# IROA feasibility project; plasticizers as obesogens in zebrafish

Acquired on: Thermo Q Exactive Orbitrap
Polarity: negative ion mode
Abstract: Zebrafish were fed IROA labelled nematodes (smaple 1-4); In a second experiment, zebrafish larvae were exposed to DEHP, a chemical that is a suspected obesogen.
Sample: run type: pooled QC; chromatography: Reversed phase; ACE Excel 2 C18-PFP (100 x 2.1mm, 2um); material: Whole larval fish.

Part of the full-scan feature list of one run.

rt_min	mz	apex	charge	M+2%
0.99	187.022	8.3e4	-	-
0.99	264.830	7.3e4	-	-
1.00	89.009	1.3e5	-	-
1.00	256.990	1.2e5	1	10
1.00	351.996	7.9e4	-	-
1.01	115.015	8.4e4	-	-
1.01	102.956	7.8e4	-	-
1.01	158.020	7.1e4	-	-
1.01	291.022	6.8e4	-	-
1.01	144.030	3.2e5	-	-
1.01	188.093	2.3e5	1	-
1.01	201.026	8.5e4	-	-
1.01	164.927	8.1e4	-	-
1.01	88.901	7.6e4	-	-
1.01	201.135	6.5e4	-	-
1.01	118.051	6.1e4	-	-
1.02	126.019	1.5e5	1	-
1.02	232.902	6.5e4	-	-
1.02	160.025	1.3e5	-	-
1.02	178.984	1.0e5	-	-
1.02	146.939	7.3e4	-	-
1.03	353.010	3.0e5	-	-
1.03	239.077	1.0e5	-	-
1.03	156.975	2.7e5	-	-
1.03	89.075	8.1e4	-	-
1.03	190.928	7.7e4	-	-
1.03	188.913	5.5e4	-	-
1.04	218.946	1.2e5	-	-
1.04	244.991	1.0e5	-	-
1.04	242.943	5.4e4	-	-
1.04	336.007	3.8e5	1	-
1.04	115.004	2.6e5	1	-
1.04	128.980	5.6e4	-	-
1.04	92.007	5.5e4	-	-
1.04	163.061	9.6e4	-	-
1.04	84.990	8.7e4	-	-
1.04	354.013	5.8e4	-	-
1.04	227.115	5.5e4	-	-
1.05	88.899	6.9e4	-	-
1.05	186.965	5.4e4	-	-
1.06	146.961	1.0e5	-	-
1.06	124.991	2.9e5	-	-
1.06	89.010	1.2e5	-	-
1.06	312.942	1.2e5	-	-
1.06	201.968	6.1e4	-	-
1.07	89.075	1.1e5	-	-
1.08	172.940	7.9e4	-	-
1.08	88.901	7.0e4	-	-
1.08	262.935	1.2e5	-	-
1.08	88.899	9.5e4	-	-
1.09	173.056	1.2e5	1	-
1.09	367.010	1.2e5	-	-
1.09	368.010	1.1e5	-	-
1.09	196.072	9.3e4	1	-
1.09	157.025	8.2e4	-	-
1.09	148.954	6.7e4	-	-
1.09	100.988	6.1e4	-	-
1.09	149.045	5.5e4	-	-
1.09	160.842	1.3e5	-	-
1.09	163.024	1.2e5	1	-
1.09	146.946	6.8e4	-	-
1.09	125.018	6.5e4	-	-
1.09	152.986	6.2e4	-	-
1.09	184.059	3.8e5	1	-
1.09	370.006	1.9e5	-	-
1.09	390.988	5.5e4	-	-
1.10	246.030	2.6e5	1	-
1.10	162.839	1.1e5	-	-
1.10	371.002	8.4e4	1	-
1.10	262.001	7.7e4	-	-
1.10	118.015	5.7e4	-	-
1.10	160.061	1.3e5	-	-
1.10	317.102	5.2e4	1	-
1.10	290.020	5.8e4	-	-
1.11	204.980	6.3e4	-	-
1.11	163.007	8.1e4	-	-
1.12	89.075	1.1e5	-	-
1.12	88.901	6.5e4	-	-
1.12	132.995	1.1e5	-	-
1.12	193.017	8.3e4	-	-
1.12	187.022	1.2e5	-	-
1.12	89.011	7.6e4	-	-
1.13	231.012	6.4e4	-	-
1.14	112.999	1.8e5	-	-
1.14	155.010	1.7e5	-	-
1.14	225.044	1.1e5	-	-
1.14	159.004	9.1e4	-	-
1.14	130.051	5.2e4	-	-
1.14	215.016	5.2e4	-	-
1.14	111.020	8.0e4	-	-
1.14	115.015	6.8e4	-	-
1.14	216.929	5.4e4	-	-
1.15	306.926	3.5e5	-	-
1.15	418.904	7.2e4	-	-
1.15	218.982	1.7e5	-	-
1.16	135.026	5.3e4	-	-
1.16	83.024	5.6e4	-	-
1.17	235.039	1.6e5	-	-
1.17	117.986	1.1e5	-	-
1.17	232.939	1.0e5	-	-
1.17	134.993	8.8e4	-	-
1.17	158.046	1.1e5	-	-
1.17	148.980	1.1e5	-	-
1.17	203.103	2.6e5	-	-
1.17	228.049	2.6e5	-	-
1.17	74.024	2.4e5	-	-
1.17	224.023	2.8e5	-	-
1.17	208.983	1.8e5	-	-
1.17	169.061	1.6e5	-	-
1.17	163.025	1.4e5	-	-
1.17	269.025	6.0e4	-	-
1.18	147.030	2.4e5	-	-
1.18	175.025	1.7e5	-	-
1.18	173.009	1.8e5	-	-
1.18	278.124	1.4e5	-	-
1.18	174.088	5.7e4	-	-
1.18	92.031	1.7e5	-	-
1.18	189.046	1.3e5	-	-
1.18	84.008	7.6e4	-	-
1.18	154.996	6.8e4	-	-
1.19	313.051	1.5e5	-	-
1.19	375.021	7.8e4	-	-
1.19	145.014	3.6e5	-	-
1.19	100.987	1.8e5	-	-
1.19	132.030	7.6e4	-	-
1.19	161.009	8.6e4	-	-
1.20	135.030	3.1e5	-	-
1.20	262.971	1.6e5	-	-
1.20	203.014	9.0e4	-	-
1.20	323.006	6.9e4	-	-
1.20	217.012	2.1e5	-	-
1.20	245.027	1.9e5	-	-
1.20	350.951	8.0e4	-	-
1.20	209.029	6.5e4	-	-
1.20	105.019	2.7e5	-	-
1.20	125.001	2.5e5	-	-
1.20	264.965	1.4e5	-	-
1.20	289.017	9.2e4	-	-
1.21	244.991	4.5e5	-	-
1.21	115.003	3.5e5	-	-
1.21	115.021	1.9e5	-	-
1.21	159.030	1.7e5	-	-
1.21	202.005	6.3e4	-	-
1.21	128.035	3.2e5	-	-
1.21	144.030	2.2e5	-	-
1.21	154.996	5.9e4	-	-
1.22	119.035	3.0e5	-	-
1.22	232.974	2.1e5	-	-
1.22	306.997	2.1e5	-	-
1.22	217.082	1.9e5	-	-
1.22	163.061	6.5e4	-	-
1.22	278.124	3.5e5	-	-
1.22	197.068	3.4e5	-	-
1.22	188.093	2.3e5	-	-
1.22	154.062	2.2e5	-	-
1.22	191.020	2.0e5	-	-
1.22	101.024	1.7e5	-	-
1.22	350.950	7.5e4	-	-
1.22	242.078	5.2e4	-	-
1.22	173.009	1.4e5	-	-
1.22	173.093	9.2e4	-	-
1.23	343.995	5.3e4	-	-
1.23	146.983	3.1e5	-	-
1.23	169.061	1.5e5	-	-
1.23	84.008	1.0e5	-	-
1.23	306.962	1.4e5	-	-
1.24	92.006	8.0e4	-	-
1.24	83.024	7.3e4	-	-
1.24	91.028	3.8e5	-	-
1.24	88.003	1.9e5	-	-
1.24	187.108	1.7e5	-	-
1.24	89.075	9.6e4	-	-
1.24	75.008	7.4e4	-	-
1.24	201.968	6.2e4	-	-
1.25	324.092	1.0e5	-	-
1.25	174.041	7.5e4	-	-
1.25	130.014	8.5e4	-	-
1.25	88.901	5.9e4	-	-
1.25	254.982	4.2e5	1	-
1.25	148.025	5.8e4	-	-
1.26	89.076	1.0e5	-	-
1.26	88.899	8.1e4	-	-
1.26	231.068	7.4e4	-	-
1.26	186.965	7.2e4	-	-
1.26	92.007	6.2e4	-	-
1.27	146.028	3.5e5	-	-
1.27	218.982	2.2e5	-	-
1.28	206.067	6.6e4	-	-
1.29	88.966	1.3e5	-	-
1.29	146.046	1.1e5	-	-
1.29	129.031	6.5e4	-	-
1.30	89.075	1.0e5	-	-
1.30	89.111	5.4e4	-	-
1.30	88.899	1.0e5	-	-
1.32	232.902	6.9e4	-	-
1.32	84.009	5.9e4	-	-
1.33	92.007	6.4e4	-	-
1.34	245.077	2.7e5	1	-
1.34	291.084	3.5e5	1	-
1.34	335.109	9.1e4	-	-
